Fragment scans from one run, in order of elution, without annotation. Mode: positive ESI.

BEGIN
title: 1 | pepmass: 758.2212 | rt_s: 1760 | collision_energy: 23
MZ=758.219 | intensity=11
MZ=503.107 | intensity=49
MZ=429.089 | intensity=72
MZ=415.036 | intensity=46
MZ=359.028 | intensity=35
MZ=355.070 | intensity=57
MZ=341.018 | intensity=10
MZ=299.062 | intensity=100
MZ=281.051 | intensity=35
MZ=239.096 | intensity=19
MZ=225.043 | intensity=14
MZ=221.085 | intensity=17
MZ=167.056 | intensity=10
MZ=149.045 | intensity=12
END

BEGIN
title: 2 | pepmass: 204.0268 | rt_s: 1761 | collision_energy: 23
MZ=204.027 | intensity=100
MZ=202.089 | intensity=27
MZ=110.061 | intensity=14
MZ=53.018 | intensity=12
END

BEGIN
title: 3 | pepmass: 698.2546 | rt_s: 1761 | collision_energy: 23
MZ=373.646 | intensity=84
MZ=328.087 | intensity=91
MZ=223.386 | intensity=79
MZ=118.076 | intensity=77
MZ=113.414 | intensity=88
MZ=102.662 | intensity=88
MZ=82.348 | intensity=87
MZ=82.061 | intensity=100
END

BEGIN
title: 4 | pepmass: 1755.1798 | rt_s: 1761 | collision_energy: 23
MZ=1318.017 | intensity=100
MZ=1061.890 | intensity=93
MZ=700.055 | intensity=88
MZ=375.059 | intensity=82
MZ=222.943 | intensity=82
MZ=207.857 | intensity=88
MZ=170.265 | intensity=85
END

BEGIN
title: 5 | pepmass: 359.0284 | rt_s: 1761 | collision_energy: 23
MZ=343.129 | intensity=37
MZ=303.817 | intensity=40
MZ=286.787 | intensity=36
MZ=252.751 | intensity=36
MZ=228.975 | intensity=65
MZ=228.960 | intensity=100
MZ=227.286 | intensity=37
MZ=202.089 | intensity=74
MZ=71.100 | intensity=36
END

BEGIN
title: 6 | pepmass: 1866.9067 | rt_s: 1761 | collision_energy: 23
MZ=1496.715 | intensity=24
MZ=1297.466 | intensity=28
MZ=1090.569 | intensity=28
MZ=742.966 | intensity=22
MZ=462.632 | intensity=25
MZ=345.918 | intensity=23
MZ=202.078 | intensity=100
MZ=160.259 | intensity=29
END

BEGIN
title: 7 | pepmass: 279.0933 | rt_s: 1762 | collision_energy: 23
MZ=279.093 | intensity=100
MZ=259.145 | intensity=4
MZ=202.078 | intensity=19
MZ=139.130 | intensity=4
MZ=125.904 | intensity=4
MZ=118.021 | intensity=4
MZ=93.937 | intensity=4
MZ=75.110 | intensity=4
MZ=63.952 | intensity=4
MZ=58.989 | intensity=5
END

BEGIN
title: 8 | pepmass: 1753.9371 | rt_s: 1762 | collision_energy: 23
MZ=1658.546 | intensity=18
MZ=1468.297 | intensity=19
MZ=1228.335 | intensity=18
MZ=1105.794 | intensity=20
MZ=1064.910 | intensity=17
MZ=1025.660 | intensity=18
MZ=785.537 | intensity=18
MZ=479.861 | intensity=16
MZ=445.293 | intensity=17
MZ=296.860 | intensity=18
MZ=240.421 | intensity=17
MZ=202.078 | intensity=100
MZ=177.017 | intensity=16
MZ=152.802 | intensity=16
END

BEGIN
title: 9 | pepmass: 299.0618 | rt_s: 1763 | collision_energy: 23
MZ=299.062 | intensity=20
MZ=284.011 | intensity=14
MZ=202.078 | intensity=100
MZ=198.224 | intensity=14
MZ=159.907 | intensity=16
MZ=112.931 | intensity=13
MZ=87.915 | intensity=14
END

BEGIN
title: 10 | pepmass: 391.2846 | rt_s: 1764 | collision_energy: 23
MZ=299.243 | intensity=19
MZ=289.819 | intensity=19
MZ=228.966 | intensity=87
MZ=222.224 | intensity=17
MZ=202.078 | intensity=100
MZ=187.949 | intensity=18
MZ=172.138 | intensity=19
MZ=140.946 | intensity=16
MZ=134.054 | intensity=18
MZ=99.930 | intensity=19
MZ=57.049 | intensity=18
END

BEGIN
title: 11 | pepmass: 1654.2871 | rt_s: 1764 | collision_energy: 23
MZ=1510.540 | intensity=16
MZ=1368.369 | intensity=16
MZ=1341.706 | intensity=21
MZ=1029.504 | intensity=17
MZ=880.101 | intensity=16
MZ=816.436 | intensity=15
MZ=700.379 | intensity=15
MZ=444.506 | intensity=17
MZ=418.699 | intensity=15
MZ=356.490 | intensity=16
MZ=257.298 | intensity=17
MZ=202.078 | intensity=100
MZ=200.824 | intensity=18
MZ=171.365 | intensity=17
END

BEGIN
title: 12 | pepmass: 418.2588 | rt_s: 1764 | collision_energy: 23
MZ=245.372 | intensity=84
MZ=228.966 | intensity=100
MZ=171.630 | intensity=80
MZ=134.328 | intensity=63
MZ=117.327 | intensity=57
MZ=109.536 | intensity=57
MZ=104.673 | intensity=56
MZ=96.123 | intensity=74
MZ=81.781 | intensity=71
MZ=67.544 | intensity=65
MZ=64.191 | intensity=60
MZ=63.644 | intensity=62
MZ=51.138 | intensity=58
END

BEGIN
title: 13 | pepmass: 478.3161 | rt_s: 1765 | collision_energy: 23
MZ=427.518 | intensity=87
MZ=272.930 | intensity=80
MZ=221.203 | intensity=94
MZ=159.129 | intensity=91
MZ=153.076 | intensity=100
MZ=91.920 | intensity=96
END

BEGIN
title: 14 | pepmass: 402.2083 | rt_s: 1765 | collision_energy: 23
MZ=369.113 | intensity=98
MZ=196.087 | intensity=93
MZ=161.836 | intensity=99
MZ=158.056 | intensity=86
MZ=145.007 | intensity=100
MZ=142.188 | intensity=94
MZ=128.063 | intensity=95
END

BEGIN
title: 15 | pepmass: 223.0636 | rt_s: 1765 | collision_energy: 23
MZ=223.063 | intensity=100
MZ=206.244 | intensity=16
MZ=120.926 | intensity=19
MZ=79.031 | intensity=17
END

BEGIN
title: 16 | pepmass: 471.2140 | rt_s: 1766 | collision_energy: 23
MZ=471.214 | intensity=100
MZ=366.685 | intensity=18
MZ=349.891 | intensity=16
MZ=335.827 | intensity=22
MZ=297.957 | intensity=19
MZ=272.340 | intensity=19
MZ=256.091 | intensity=20
MZ=133.979 | intensity=19
MZ=130.018 | intensity=17
MZ=52.022 | intensity=17
END

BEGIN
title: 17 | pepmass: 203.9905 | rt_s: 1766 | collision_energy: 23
MZ=203.991 | intensity=100
MZ=167.973 | intensity=18
MZ=88.065 | intensity=15
MZ=51.914 | intensity=16
END

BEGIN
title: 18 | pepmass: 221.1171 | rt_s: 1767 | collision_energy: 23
MZ=221.117 | intensity=100
MZ=196.990 | intensity=5
MZ=184.118 | intensity=4
MZ=123.014 | intensity=5
MZ=90.977 | intensity=23
MZ=63.988 | intensity=5
MZ=52.003 | intensity=5
MZ=49.912 | intensity=5
END

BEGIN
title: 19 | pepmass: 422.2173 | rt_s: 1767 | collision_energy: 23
MZ=349.236 | intensity=57
MZ=220.109 | intensity=59
MZ=202.089 | intensity=100
MZ=111.963 | intensity=62
MZ=107.007 | intensity=60
MZ=88.978 | intensity=83
MZ=65.986 | intensity=49
MZ=50.956 | intensity=49
END

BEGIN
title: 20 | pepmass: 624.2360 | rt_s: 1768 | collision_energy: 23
MZ=618.653 | intensity=90
MZ=285.224 | intensity=89
MZ=204.861 | intensity=100
MZ=203.875 | intensity=88
MZ=102.024 | intensity=98
MZ=65.912 | intensity=78
END

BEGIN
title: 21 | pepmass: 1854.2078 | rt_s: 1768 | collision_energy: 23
MZ=1514.411 | intensity=100
MZ=1420.012 | intensity=85
MZ=694.837 | intensity=96
MZ=653.532 | intensity=83
MZ=624.512 | intensity=98
MZ=513.015 | intensity=95
MZ=416.579 | intensity=95
MZ=383.551 | intensity=74
MZ=304.368 | intensity=77
MZ=161.840 | intensity=74
END

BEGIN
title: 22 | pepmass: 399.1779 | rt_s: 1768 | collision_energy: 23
MZ=399.178 | intensity=100
MZ=356.705 | intensity=2
MZ=311.017 | intensity=2
MZ=228.966 | intensity=3
MZ=200.762 | intensity=2
MZ=120.847 | intensity=2
MZ=102.874 | intensity=2
END

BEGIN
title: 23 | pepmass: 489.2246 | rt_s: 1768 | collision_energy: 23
MZ=489.225 | intensity=100
MZ=483.343 | intensity=5
MZ=418.994 | intensity=9
MZ=327.347 | intensity=5
MZ=279.769 | intensity=5
MZ=228.970 | intensity=10
MZ=202.089 | intensity=9
MZ=196.783 | intensity=5
MZ=179.965 | intensity=5
MZ=85.052 | intensity=6
MZ=79.073 | intensity=5
END

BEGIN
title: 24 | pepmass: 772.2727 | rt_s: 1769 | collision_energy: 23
MZ=378.144 | intensity=73
MZ=368.247 | intensity=90
MZ=295.105 | intensity=84
MZ=221.085 | intensity=100
MZ=124.027 | intensity=88
END

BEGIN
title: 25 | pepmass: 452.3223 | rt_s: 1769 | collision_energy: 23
MZ=422.943 | intensity=21
MZ=323.259 | intensity=23
MZ=277.236 | intensity=22
MZ=228.969 | intensity=100
MZ=195.860 | intensity=24
MZ=71.904 | intensity=20
END

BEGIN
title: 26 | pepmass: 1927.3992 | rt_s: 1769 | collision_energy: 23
MZ=1719.973 | intensity=75
MZ=807.662 | intensity=73
MZ=734.934 | intensity=69
MZ=645.114 | intensity=72
MZ=579.055 | intensity=80
MZ=552.992 | intensity=75
MZ=527.249 | intensity=78
MZ=445.422 | intensity=81
MZ=393.688 | intensity=85
MZ=202.089 | intensity=100
MZ=196.820 | intensity=73
MZ=182.433 | intensity=67
MZ=170.785 | intensity=74
MZ=160.027 | intensity=69
END

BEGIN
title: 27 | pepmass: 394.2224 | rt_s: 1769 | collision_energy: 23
MZ=357.393 | intensity=100
MZ=291.129 | intensity=98
MZ=119.987 | intensity=87
MZ=114.953 | intensity=96
END

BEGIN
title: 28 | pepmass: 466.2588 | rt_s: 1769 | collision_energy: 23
MZ=228.968 | intensity=100
MZ=202.089 | intensity=79
MZ=160.066 | intensity=45
MZ=117.926 | intensity=39
MZ=97.897 | intensity=43
END

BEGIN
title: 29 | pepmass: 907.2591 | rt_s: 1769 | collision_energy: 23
MZ=489.427 | intensity=65
MZ=429.089 | intensity=100
MZ=412.499 | intensity=63
MZ=369.121 | intensity=62
MZ=294.794 | intensity=62
MZ=228.967 | intensity=73
END

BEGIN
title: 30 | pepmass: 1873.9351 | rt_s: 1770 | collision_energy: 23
MZ=991.590 | intensity=51
MZ=949.316 | intensity=60
MZ=913.247 | intensity=58
MZ=754.937 | intensity=73
MZ=622.652 | intensity=62
MZ=593.598 | intensity=56
MZ=492.681 | intensity=56
MZ=329.240 | intensity=54
MZ=313.787 | intensity=52
MZ=283.817 | intensity=71
MZ=202.066 | intensity=100
MZ=196.948 | intensity=49
MZ=193.948 | intensity=48
MZ=173.030 | intensity=53
END

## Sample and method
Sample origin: Homo sapiens
Mass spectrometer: Thermo Orbitrap Exploris 240
Sample: time: 24 hours post infection; strain: HFF-hTERT fibroblasts; treatment: mock infection; material: cultured fibroblast cells; infection status: Uninfected; chromatography: Reversed phase; Phenomenex Kinetex C18 (100 x 2.1mm,2.6um)
Title: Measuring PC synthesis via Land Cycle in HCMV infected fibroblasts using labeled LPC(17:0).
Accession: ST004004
